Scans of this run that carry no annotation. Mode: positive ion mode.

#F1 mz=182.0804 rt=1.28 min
m/z 88.929; ab 8.68
m/z 97.962; ab 7.98
m/z 113.958; ab 41.31
m/z 120.911; ab 7.29
m/z 124.073; ab 8.33
m/z 125.949; ab 9.38
m/z 129.958; ab 11.11
m/z 130.967; ab 6.60
m/z 131.970; ab 6.95
m/z 132.943; ab 9.03
m/z 136.951; ab 7.98
m/z 139.959; ab 7.98
m/z 141.956; ab 21.18
m/z 141.987; ab 9.03
m/z 142.965; ab 7.29
m/z 148.956; ab 6.25
m/z 148.979; ab 9.72
m/z 154.086; ab 13.89
m/z 157.971; ab 12.50
m/z 159.965; ab 100.00
m/z 171.015; ab 8.68
m/z 177.973; ab 11.46
m/z 178.979; ab 9.38
m/z 182.084; ab 21.88

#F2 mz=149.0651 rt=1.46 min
m/z 105.029; ab 100.00
m/z 122.014; ab 35.92
m/z 132.933; ab 24.36

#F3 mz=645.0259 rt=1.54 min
m/z 149.050; ab 77.09
m/z 262.032; ab 19.48
m/z 283.019; ab 14.40
m/z 334.104; ab 18.63
m/z 336.963; ab 20.33
m/z 339.114; ab 22.02
m/z 365.144; ab 19.48
m/z 400.939; ab 16.94
m/z 405.011; ab 20.33
m/z 407.051; ab 16.09
m/z 472.416; ab 19.48
m/z 497.302; ab 25.40
m/z 514.938; ab 20.33
m/z 529.658; ab 17.79
m/z 550.910; ab 13.55
m/z 555.295; ab 14.40
m/z 560.510; ab 18.63
m/z 561.043; ab 13.55
m/z 645.021; ab 100.00

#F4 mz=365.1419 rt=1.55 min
m/z 145.097; ab 1.98
m/z 158.023; ab 2.50
m/z 180.906; ab 2.19
m/z 243.098; ab 12.71
m/z 248.934; ab 1.88
m/z 273.060; ab 2.50
m/z 297.879; ab 2.19
m/z 298.868; ab 1.77
m/z 302.967; ab 2.19
m/z 312.035; ab 2.40
m/z 312.079; ab 1.98
m/z 320.395; ab 2.81
m/z 322.864; ab 2.08
m/z 336.865; ab 1.67
m/z 340.225; ab 2.29
m/z 341.000; ab 3.02
m/z 365.137; ab 100.00

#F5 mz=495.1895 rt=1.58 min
m/z 101.021; ab 6.42
m/z 105.027; ab 5.20
m/z 125.049; ab 14.06
m/z 149.056; ab 16.21
m/z 181.070; ab 100.00
m/z 182.068; ab 12.84
m/z 239.046; ab 5.81
m/z 285.995; ab 5.20
m/z 288.974; ab 4.89
m/z 297.918; ab 5.51
m/z 301.083; ab 6.42
m/z 337.106; ab 21.72
m/z 338.112; ab 14.37
m/z 349.894; ab 5.81
m/z 352.041; ab 6.42
m/z 358.960; ab 6.73
m/z 383.143; ab 8.56
m/z 400.078; ab 5.81
m/z 403.105; ab 8.56
m/z 406.932; ab 7.65
m/z 408.046; ab 6.42
m/z 452.835; ab 6.42
m/z 459.967; ab 10.09
m/z 472.818; ab 6.73
m/z 473.029; ab 4.89
m/z 479.764; ab 6.73

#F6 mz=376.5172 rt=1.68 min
m/z 130.996; ab 4.38
m/z 148.980; ab 4.06
m/z 149.010; ab 20.63
m/z 149.057; ab 100.00
m/z 150.061; ab 18.59
m/z 167.023; ab 33.74
m/z 179.047; ab 4.22
m/z 195.124; ab 3.91
m/z 233.074; ab 3.91
m/z 269.000; ab 5.00
m/z 277.130; ab 4.06
m/z 281.077; ab 4.69
m/z 288.943; ab 4.38
m/z 296.015; ab 4.38
m/z 302.943; ab 4.22
m/z 303.032; ab 5.78
m/z 305.950; ab 8.28
m/z 316.878; ab 5.31
m/z 319.020; ab 5.47
m/z 330.139; ab 6.56
m/z 330.854; ab 4.06
m/z 337.415; ab 5.31
m/z 354.873; ab 5.31
m/z 355.189; ab 7.34
m/z 363.354; ab 5.31
m/z 366.224; ab 4.06
m/z 372.925; ab 5.94
m/z 374.897; ab 4.38

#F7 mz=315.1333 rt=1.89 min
m/z 105.029; ab 12.78
m/z 149.057; ab 100.00
m/z 150.060; ab 13.66
m/z 151.075; ab 2.98
m/z 191.022; ab 3.24
m/z 268.892; ab 3.68
m/z 303.136; ab 2.54

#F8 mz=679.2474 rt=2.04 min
m/z 243.100; ab 4.09
m/z 337.103; ab 54.20
m/z 338.113; ab 19.79
m/z 351.066; ab 4.73
m/z 365.042; ab 4.95
m/z 365.138; ab 100.00
m/z 366.134; ab 21.72
m/z 374.984; ab 7.31
m/z 460.486; ab 3.66
m/z 490.586; ab 7.53
m/z 512.926; ab 3.66
m/z 546.854; ab 5.16
m/z 550.810; ab 5.16
m/z 565.861; ab 3.66
m/z 569.397; ab 6.45
m/z 575.049; ab 4.73
m/z 587.040; ab 4.09
m/z 596.941; ab 4.30
m/z 610.492; ab 3.87
m/z 621.977; ab 6.02
m/z 622.037; ab 3.87
m/z 625.013; ab 4.52
m/z 631.930; ab 3.87
m/z 666.544; ab 4.52

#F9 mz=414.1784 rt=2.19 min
m/z 149.058; ab 6.12
m/z 196.066; ab 10.55
m/z 198.100; ab 5.08
m/z 205.070; ab 18.75
m/z 217.071; ab 25.78
m/z 218.074; ab 8.47
m/z 218.931; ab 5.08
m/z 220.086; ab 100.00
m/z 221.085; ab 6.77
m/z 229.086; ab 4.95
m/z 234.079; ab 8.72
m/z 235.090; ab 61.87
m/z 235.813; ab 4.04
m/z 238.098; ab 44.26
m/z 244.093; ab 45.31
m/z 272.058; ab 4.43
m/z 283.034; ab 5.08
m/z 310.099; ab 4.56
m/z 314.338; ab 3.65
m/z 317.889; ab 5.34
m/z 323.087; ab 4.17
m/z 323.124; ab 55.32
m/z 323.840; ab 3.78
m/z 324.131; ab 5.86
m/z 325.135; ab 55.47
m/z 326.137; ab 5.34
m/z 335.132; ab 7.16
m/z 399.069; ab 3.91

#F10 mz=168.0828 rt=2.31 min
m/z 84.959; ab 9.01
m/z 102.971; ab 9.31
m/z 111.059; ab 8.39
m/z 112.066; ab 8.39
m/z 122.092; ab 11.80
m/z 125.989; ab 9.94
m/z 126.984; ab 9.31
m/z 130.996; ab 8.70
m/z 137.050; ab 9.01
m/z 143.996; ab 11.80
m/z 168.083; ab 100.00

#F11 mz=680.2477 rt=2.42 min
m/z 304.681; ab 4.31
m/z 332.903; ab 2.82
m/z 337.104; ab 55.47
m/z 337.905; ab 5.46
m/z 338.103; ab 2.82
m/z 339.112; ab 3.31
m/z 340.110; ab 4.31
m/z 362.293; ab 4.64
m/z 365.135; ab 100.00
m/z 365.417; ab 3.15
m/z 366.042; ab 2.65
m/z 366.139; ab 20.20
m/z 380.918; ab 3.81
m/z 386.030; ab 2.98
m/z 413.246; ab 2.82
m/z 416.809; ab 3.15
m/z 468.242; ab 3.81
m/z 474.986; ab 3.48
m/z 489.148; ab 3.31
m/z 543.895; ab 4.64
m/z 545.336; ab 3.81
m/z 562.914; ab 2.82
m/z 575.842; ab 3.15
m/z 585.899; ab 3.15
m/z 622.027; ab 6.29
m/z 624.001; ab 3.15
m/z 633.386; ab 3.64

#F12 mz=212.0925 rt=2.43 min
m/z 105.029; ab 16.32
m/z 140.996; ab 5.34
m/z 149.056; ab 100.00
m/z 150.040; ab 8.61
m/z 150.053; ab 8.01
m/z 151.059; ab 5.04
m/z 168.939; ab 8.31
m/z 183.041; ab 5.04
m/z 197.064; ab 19.58
m/z 207.956; ab 9.50
m/z 212.091; ab 64.99

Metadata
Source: Homo sapiens
Instrument: maXis
Sample: run type: standard
Study: DrugMetabolism
